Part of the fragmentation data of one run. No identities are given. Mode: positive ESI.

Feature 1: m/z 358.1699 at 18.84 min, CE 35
[294.9449/100, 340.7652/51, 258.9200/35, 294.2258/16, 208.9511/12, 114.9827/8, 258.0932/6, 339.3845/4, 226.0676/4, 178.8360/3, 150.1478/3, 276.8619/3, 163.0245/2, 241.0297/2]

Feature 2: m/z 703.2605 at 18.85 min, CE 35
[362.2704/100, 363.0934/44, 650.2727/38, 685.5634/14, 446.3373/9]

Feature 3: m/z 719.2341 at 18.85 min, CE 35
[558.4835/100, 512.3164/48, 586.5205/38, 245.2726/36, 410.4227/21]

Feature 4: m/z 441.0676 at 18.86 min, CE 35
[395.0579/100, 423.1876/13, 345.6599/5, 212.1786/3, 351.0373/3, 291.1914/3, 230.0638/2]

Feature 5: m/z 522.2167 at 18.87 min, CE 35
[182.0308/100, 165.0159/15, 314.1570/2]

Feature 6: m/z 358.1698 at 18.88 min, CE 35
[295.0238/100, 340.7907/52, 258.7975/38, 294.2797/17, 208.9614/12, 114.9708/8, 339.8437/3, 225.9556/3, 276.7713/3, 150.0800/3, 162.9889/3]

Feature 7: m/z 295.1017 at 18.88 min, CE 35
[277.0005/100, 114.9955/83, 259.1969/60, 145.0113/54, 240.9743/45, 133.0437/36, 97.0330/34, 249.0946/32, 174.9837/26, 205.1070/24, 214.1368/17, 126.9625/15, 216.9133/10, 222.7822/10, 168.8773/7, 271.1731/7, 117.0633/7, 162.9825/6, 265.0767/5, 85.0393/4, 195.1118/4, 139.1281/4, 187.1948/4, 248.0018/4, 238.2842/4, 207.2655/4, 203.0634/3, 193.0165/3]

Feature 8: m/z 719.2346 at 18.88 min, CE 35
[358.2170/100, 616.0438/85, 379.4429/83, 373.1318/72, 545.1647/51, 703.3699/34]

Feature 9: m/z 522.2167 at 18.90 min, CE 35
[181.9881/100, 165.0539/17, 314.0544/3]

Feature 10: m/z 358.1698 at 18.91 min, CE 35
[294.9279/100, 340.6581/45, 258.7730/39, 208.8596/12, 294.1509/11, 114.9944/7, 240.9172/3, 226.0821/3, 178.8770/3, 150.1022/3, 339.7829/3, 339.1549/2, 162.9126/2, 257.8378/2]

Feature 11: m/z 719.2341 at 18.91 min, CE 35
[550.1562/100, 636.5884/94, 558.6246/71, 622.4412/65, 396.0837/56, 396.8500/52, 588.3675/27]

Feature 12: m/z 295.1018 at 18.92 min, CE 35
[258.9573/100, 114.9674/84, 277.0271/73, 145.0137/55, 132.9669/41, 241.0913/41, 96.9662/37, 205.2192/25, 175.0150/22, 248.9742/19, 228.2491/19, 168.9808/14, 250.0533/14, 276.2185/13, 222.9210/11, 214.0710/10, 127.0850/7, 207.0190/6, 162.9765/6, 190.1657/5, 206.1249/5, 267.0149/5, 216.9934/4, 210.9027/4, 224.8601/4, 84.8718/4, 272.1678/3, 189.1102/3]

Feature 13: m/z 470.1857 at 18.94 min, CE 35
[261.7349/100, 294.8525/75, 424.2436/63, 379.1359/58, 340.9062/51, 452.2474/40, 460.7889/36, 338.1608/35, 323.1638/35, 339.8879/28, 337.2927/25, 454.3044/23, 380.1794/22, 434.7187/22, 241.2542/19, 366.2111/18, 360.1915/16, 182.1244/13, 290.3445/10, 244.1764/10, 442.0169/8, 308.3265/8, 292.1671/8, 397.1605/5, 143.1735/4, 276.7559/4]

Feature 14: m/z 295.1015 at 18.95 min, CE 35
[259.0532/100, 114.9804/74, 277.1838/73, 145.0465/49, 133.0216/45, 240.9131/35, 96.9544/35, 175.0102/22, 249.1396/19, 228.2284/17, 214.2273/11, 271.1407/9, 126.9070/9, 250.3023/8, 222.8464/6, 229.1046/5, 161.1371/5, 272.0132/5, 217.0915/4, 248.1595/4, 225.0696/4, 286.2816/4, 177.1357/3, 147.0001/3, 173.1579/3, 251.0593/3, 235.0858/3, 163.0275/3]

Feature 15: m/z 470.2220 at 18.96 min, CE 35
[425.2641/100, 245.2167/43, 322.8391/19, 337.0939/17, 277.1688/16, 453.2373/15, 366.3501/14, 296.9535/13, 339.0400/12, 319.0586/9, 226.0102/9, 252.8464/9, 393.3256/7, 439.7154/7, 427.3116/7, 291.1896/7, 368.2515/7, 435.4629/7, 443.0266/6, 305.1788/5, 378.9373/5, 406.8375/4, 308.9377/4, 295.0880/4, 352.3652/4, 405.6798/4, 450.9016/3, 293.0934/3]

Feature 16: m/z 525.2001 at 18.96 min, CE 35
[182.0136/100, 182.9686/60, 165.0561/19, 395.2836/13, 165.9527/12, 396.1715/11, 379.0745/9, 184.0454/8, 507.1888/5, 344.9547/4, 347.0719/2, 335.8483/2]

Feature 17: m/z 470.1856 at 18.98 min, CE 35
[338.1298/100, 341.0917/74, 262.2063/71, 424.1123/66, 295.2085/65, 406.1967/40, 452.2632/30, 259.1415/28, 434.2271/28, 322.2205/22, 379.3153/22, 181.9804/21, 425.1663/20, 294.3637/19, 340.1474/19, 387.2278/17, 268.1122/16, 260.0293/16, 451.4402/13, 446.9714/11, 437.3018/8, 381.2210/6, 397.0451/6, 215.1567/6, 453.3062/6, 389.8646/5, 276.2144/5, 441.2762/4]

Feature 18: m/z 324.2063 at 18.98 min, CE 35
[268.1590/100, 212.1057/3]

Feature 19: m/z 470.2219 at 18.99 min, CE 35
[425.1783/100, 367.2737/36, 453.1543/27, 245.0083/25, 412.7990/14, 289.0053/13, 426.9071/12, 319.0245/11, 277.2377/9, 435.1481/9, 337.0093/8, 244.0172/7, 396.9578/6, 389.0999/6, 379.3813/6, 434.5231/6, 323.3423/6, 438.3072/6, 361.0269/5, 419.4380/4, 365.0953/4, 300.9984/4, 349.3337/3, 262.7122/3, 405.4098/3, 351.1964/2, 354.1387/2, 340.9692/2]

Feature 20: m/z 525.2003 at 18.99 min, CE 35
[182.0002/100, 183.1006/65, 164.9231/16, 396.0465/16, 395.1009/12, 379.2332/7, 184.0444/7, 166.1115/6, 363.0540/3, 339.1511/3, 507.3118/3, 442.9830/3, 274.2980/3]

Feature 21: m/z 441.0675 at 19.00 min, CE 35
[395.1193/100, 423.0596/18, 182.2143/7, 312.2280/4, 360.7387/3, 382.1770/3, 349.2239/2, 403.3769/2, 366.9520/2, 377.1545/2]

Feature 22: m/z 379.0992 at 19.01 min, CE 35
[247.0492/100, 305.2908/71, 361.1523/58, 181.1583/22, 333.2107/21, 334.1493/17, 264.9163/15, 291.1584/12, 129.0520/12, 363.2410/12, 338.1002/10, 272.8086/9, 342.6598/9, 234.1618/8, 200.9854/8, 316.0616/8, 158.8699/7, 204.1574/7, 287.9513/6, 316.7368/6, 315.2993/6, 321.3315/5, 330.9220/4, 304.2330/4, 272.0840/4, 232.8522/4, 147.1869/4, 302.8689/4]

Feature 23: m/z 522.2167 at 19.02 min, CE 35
[182.0121/100, 183.0443/17, 165.0795/16, 395.2012/8, 184.0200/4, 165.9647/3]

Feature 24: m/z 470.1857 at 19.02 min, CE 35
[337.9257/100, 295.1496/54, 341.0783/53, 261.8827/28, 434.3429/27, 424.2593/23, 441.3030/19, 340.1883/19, 452.3357/18, 292.1051/15, 389.8617/15, 379.4425/14, 365.2791/14, 259.2470/12, 240.8092/11, 314.1498/9, 407.8421/7, 400.4347/7, 243.9245/6, 145.0996/6, 260.1832/6, 453.1790/5, 162.8135/5, 306.1680/5, 305.1402/4, 255.2795/4]

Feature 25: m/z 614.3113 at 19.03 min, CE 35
[523.1400/100, 596.1046/85, 444.0338/50, 567.9688/45, 597.3034/42, 592.9487/39, 420.2875/29, 298.8562/27, 452.0530/25, 433.2172/22, 568.7357/20, 524.0134/19, 578.8922/18, 496.2228/17, 595.4364/14, 577.9251/14, 484.9031/14, 482.1656/13, 550.3831/12]

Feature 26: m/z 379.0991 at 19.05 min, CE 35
[247.0926/100, 305.1786/59, 361.3321/57, 181.0163/38, 129.0438/35, 334.3049/19, 321.0304/16, 333.1794/12, 350.0795/11, 276.9993/9, 319.1073/9, 291.2952/9, 335.1571/8, 245.7259/8, 287.9999/8, 329.1877/7, 305.8165/7, 287.1065/6, 317.3281/6, 173.9120/5, 231.2105/5, 264.9775/5, 315.3367/5, 214.7601/5, 214.0094/5, 295.1592/5, 205.0654/4, 274.8580/4]

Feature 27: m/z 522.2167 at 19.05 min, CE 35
[182.0406/100, 183.0541/21, 164.9807/16, 395.2009/10, 184.0659/3, 394.3924/3]

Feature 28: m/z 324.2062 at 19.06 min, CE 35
[268.1780/100, 212.1498/4]

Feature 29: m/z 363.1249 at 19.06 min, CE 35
[273.0614/100, 333.1364/96, 345.2076/69, 231.1781/63, 316.0484/58, 317.0350/51, 315.0830/50, 301.0748/43, 182.1653/35, 326.8508/25, 280.2149/25, 260.7706/23, 296.0760/23, 236.7983/20, 275.1625/19, 299.2205/19, 318.6609/14, 353.1722/13, 273.8931/9, 304.2169/9, 250.8303/8, 289.8718/8, 322.1385/8, 234.0320/8, 231.9417/7, 182.9171/6, 164.8639/6, 139.0438/6]

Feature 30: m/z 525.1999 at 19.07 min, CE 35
[181.9924/100, 183.0128/82, 395.1193/21, 396.1841/15, 379.2295/11, 165.1236/9, 166.0627/8, 507.2162/7, 362.7954/6, 184.0544/4, 343.8337/3, 502.0623/3, 418.6754/2, 478.9379/2, 148.0874/2]

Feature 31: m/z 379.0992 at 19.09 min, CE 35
[305.1159/100, 247.0987/65, 361.2339/42, 333.2827/25, 360.1822/18, 348.8668/16, 181.1667/16, 128.9130/14, 330.9629/11, 130.1628/10, 371.2602/9, 234.2368/9, 316.3314/9, 342.3317/8, 334.3415/7, 264.8538/6, 291.0475/6, 216.9182/5, 347.2324/5, 289.2885/4, 337.3770/4, 299.0583/3, 362.2784/3, 292.2156/3, 317.3099/3, 305.9707/3, 277.1992/2, 231.1912/2]

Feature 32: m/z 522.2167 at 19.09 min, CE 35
[182.0495/100, 183.1170/15, 164.9727/13, 395.0780/11, 184.1078/2]

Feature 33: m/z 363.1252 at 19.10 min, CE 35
[273.0566/100, 345.0887/89, 231.0554/73, 182.1369/59, 317.1487/45, 333.2169/44, 327.0362/35, 316.2843/34, 275.2077/33, 271.2393/20, 315.1993/19, 234.1171/19, 301.1151/18, 344.1316/15, 280.0054/15, 295.3250/14, 319.2739/12, 326.2322/12, 199.1299/9, 261.2249/8, 237.9476/8, 274.1131/8, 291.3340/7, 165.1608/6, 298.1722/6, 285.8638/6, 155.0222/5, 262.8446/5]

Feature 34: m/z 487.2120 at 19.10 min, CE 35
[148.0218/100, 248.8004/47, 424.7100/45, 442.0786/33, 469.3272/25, 147.0074/23, 400.0018/19, 359.1313/16, 428.1595/15, 302.7903/15, 388.1461/14, 361.3090/12, 470.1516/11, 389.0412/9, 471.1720/9, 426.8752/9, 209.0381/8, 417.2123/5, 307.1958/5, 406.9604/5, 444.1346/5, 145.9548/5, 306.2626/5]

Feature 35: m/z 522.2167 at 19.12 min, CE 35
[182.0121/100, 183.1688/65, 394.0581/23, 165.1145/14, 166.0817/12, 352.7794/6, 390.9153/4, 364.1735/3, 345.1664/3]

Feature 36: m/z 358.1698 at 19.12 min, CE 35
[296.0266/100, 294.7811/69, 340.8867/51, 341.8320/42, 259.7852/37, 258.8842/20, 312.9875/12, 208.7751/10, 209.9750/10, 258.1663/6, 114.9311/6, 340.1047/5, 226.9975/5, 315.0370/2, 277.3354/2, 278.0006/2]

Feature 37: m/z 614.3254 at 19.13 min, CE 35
[596.3953/100, 590.8228/49, 498.0818/39, 568.2494/35, 443.6857/33, 482.0240/33, 485.1505/25, 549.2325/22, 523.6987/21, 433.1899/18]

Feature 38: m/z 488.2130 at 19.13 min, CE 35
[148.0416/100, 359.0605/61, 383.3486/37, 460.2739/30, 406.3864/27, 441.6544/20, 248.1472/19, 398.1594/18, 147.0157/17, 360.1681/17, 427.1882/15, 470.1067/15, 164.9269/11, 355.7340/8, 277.2057/6, 248.7875/6, 279.2748/5, 353.9702/5, 444.7071/5, 423.1170/4, 401.3689/4]

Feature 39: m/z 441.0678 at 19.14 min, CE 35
[395.1149/100, 422.4215/18, 423.1739/11, 367.8178/8, 286.2957/6, 377.2018/5, 391.3221/4, 309.2096/3, 279.0317/3, 367.1297/3, 251.1745/3, 331.3275/3]

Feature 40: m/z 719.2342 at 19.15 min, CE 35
[585.3986/100, 396.2061/45, 569.3969/26, 395.3187/22, 379.0648/13, 289.0544/10]

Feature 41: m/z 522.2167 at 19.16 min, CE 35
[182.0091/100, 183.1185/58, 393.9974/27, 165.0471/17, 166.0672/9, 390.8811/7, 364.2759/5, 314.9621/4, 353.1797/4, 345.0548/4, 314.1795/4, 352.1502/3]

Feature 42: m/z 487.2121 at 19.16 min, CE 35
[146.9760/100, 396.9794/63, 367.3813/22, 448.0956/13, 386.1080/11, 364.3983/11, 441.0475/11, 383.1460/10, 260.9997/9, 468.8523/9, 307.1163/8, 222.0071/8, 365.1489/7, 420.6677/6, 422.8824/6, 427.5234/6, 277.9525/5, 325.1051/5, 377.8090/4, 439.0809/4, 354.3465/3, 368.8542/3, 286.0606/3, 451.1700/3, 289.2919/2, 337.1293/2]

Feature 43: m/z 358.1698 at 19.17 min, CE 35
[296.0026/100, 341.8631/71, 295.0222/67, 259.7321/43, 341.1503/23, 313.0255/20, 294.1800/14, 209.8547/10, 208.8748/8, 114.9316/7, 116.0574/6, 149.9759/5, 277.9496/5, 226.8210/4, 151.0512/3, 242.1780/3, 336.8498/2, 286.0446/2]

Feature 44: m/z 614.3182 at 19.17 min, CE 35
[550.2448/100, 358.9998/99, 522.3061/90, 271.2514/79, 523.3350/73, 268.0309/68, 471.6661/60, 356.3315/60, 467.2933/58, 578.4008/56, 576.0792/36, 581.2654/32, 482.2411/21, 598.3876/21, 596.1511/18]

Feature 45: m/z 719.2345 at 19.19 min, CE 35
[590.3213/100, 541.0361/57, 585.1620/48, 614.9512/41, 396.3593/36, 557.1888/28, 588.3518/28, 377.9872/24, 395.1785/23]

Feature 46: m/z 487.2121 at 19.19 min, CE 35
[147.0435/100, 469.1895/32, 396.8131/22, 279.2200/20, 358.2267/16, 379.0359/14, 360.4458/12, 472.4552/12, 395.2418/12, 312.9282/11, 456.7224/9, 442.9683/8, 446.1555/7, 397.4383/6, 307.3530/6, 424.3286/6, 277.2236/5, 375.2335/3, 451.1480/3, 316.8017/2]

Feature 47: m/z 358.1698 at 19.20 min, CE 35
[295.9348/100, 295.0497/52, 340.8614/47, 341.8947/42, 258.8145/28, 259.8885/24, 313.1467/11, 340.0823/11, 209.9079/9, 208.9581/7, 150.1514/4, 114.9554/4, 116.0506/4, 323.3747/2, 151.1541/2]

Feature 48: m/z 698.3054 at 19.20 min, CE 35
[462.0160/100, 575.3234/70, 570.0912/44, 658.1271/34, 671.1667/23, 565.1970/21, 359.2080/13, 404.9913/11, 465.4973/10, 286.2263/7]

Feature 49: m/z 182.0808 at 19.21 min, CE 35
[164.9748/100, 136.0017/25]

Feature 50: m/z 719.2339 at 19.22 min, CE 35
[365.1064/100, 321.0558/89, 544.9343/78]

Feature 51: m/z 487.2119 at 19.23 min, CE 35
[147.0292/100, 397.1607/90, 314.9364/10, 324.9061/9, 468.9796/8, 336.8437/8, 277.1082/7, 340.8133/7, 399.3125/7, 445.5185/6, 291.2743/5, 442.9362/4, 306.9696/4, 429.3333/4, 413.1385/3, 335.0908/2, 427.2190/2]

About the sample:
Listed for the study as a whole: Petroselinum crispum, blank sample
Acquired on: LTQ-FT (Thermo Fisher Scientific)
Sample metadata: cultivar: Paramount; treatment: cultivation shelf grown; organism: Petroselinum crispum; tissue: root
Project: LC-MS analysis of parsley
Repository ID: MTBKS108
